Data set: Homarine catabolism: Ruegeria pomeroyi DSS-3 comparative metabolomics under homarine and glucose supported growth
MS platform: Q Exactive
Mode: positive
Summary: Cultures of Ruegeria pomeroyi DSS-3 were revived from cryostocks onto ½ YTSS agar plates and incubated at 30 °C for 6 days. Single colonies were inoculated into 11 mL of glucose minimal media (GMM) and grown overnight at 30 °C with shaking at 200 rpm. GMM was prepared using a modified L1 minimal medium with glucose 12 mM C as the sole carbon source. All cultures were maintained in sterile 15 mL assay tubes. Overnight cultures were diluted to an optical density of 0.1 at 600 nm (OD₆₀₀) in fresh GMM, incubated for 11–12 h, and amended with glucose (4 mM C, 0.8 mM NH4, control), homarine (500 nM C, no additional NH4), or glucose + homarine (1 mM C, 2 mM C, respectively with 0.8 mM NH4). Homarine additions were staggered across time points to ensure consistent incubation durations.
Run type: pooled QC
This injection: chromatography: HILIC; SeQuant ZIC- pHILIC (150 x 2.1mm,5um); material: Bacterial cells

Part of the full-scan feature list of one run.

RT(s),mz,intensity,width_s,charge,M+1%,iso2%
167,124.087,1.7e5,4,-,-,-
167,137.082,1.7e5,4,-,-,-
179,114.092,2.3e5,39,-,-,-
179,118.065,2.2e5,58,-,-,-
183,98.072,3.4e5,5,-,-,-
183,97.077,1.9e5,4,-,-,-
183,110.072,1.5e5,4,-,-,-
184,175.039,1.5e5,18,-,-,-
186,234.077,7.5e5,34,1,7,-
208,98.072,1.3e6,4,-,-,-
208,101.071,6.7e5,4,-,-,-
208,73.077,5.3e5,4,-,-,-
208,140.082,3.7e5,4,-,-,-
208,112.087,3.7e5,4,-,-,-
208,97.077,2.7e5,4,-,-,-
208,110.072,2.6e5,4,-,-,-
208,137.082,2.0e5,6,-,-,-
208,122.072,1.8e5,4,-,-,-
208,102.067,1.7e5,4,-,-,-
208,124.087,1.7e5,4,-,-,-
208,151.098,1.5e5,4,-,-,-
208,84.056,1.4e5,4,-,-,-
208,125.082,1.4e5,4,-,-,-
212,114.092,2.1e5,10,-,-,-
217,153.074,6.0e5,18,1,8,-
219,171.084,1.2e6,17,1,8,-
222,170.081,9.1e5,15,-,-,-
228,124.040,3.8e5,34,1,8,-
232,98.072,5.7e5,4,-,-,-
232,112.087,2.5e5,4,-,-,-
232,110.072,2.2e5,4,-,-,-
232,122.072,2.1e5,4,-,-,-
232,140.082,1.9e5,4,-,-,-
232,124.087,1.4e5,4,-,-,-
241,98.072,1.4e6,4,-,-,-
241,73.077,1.3e6,4,-,-,-
241,101.071,8.8e5,4,-,-,-
241,112.087,4.8e5,4,-,-,-
241,97.077,3.7e5,4,-,-,-
241,140.082,3.2e5,4,-,-,-
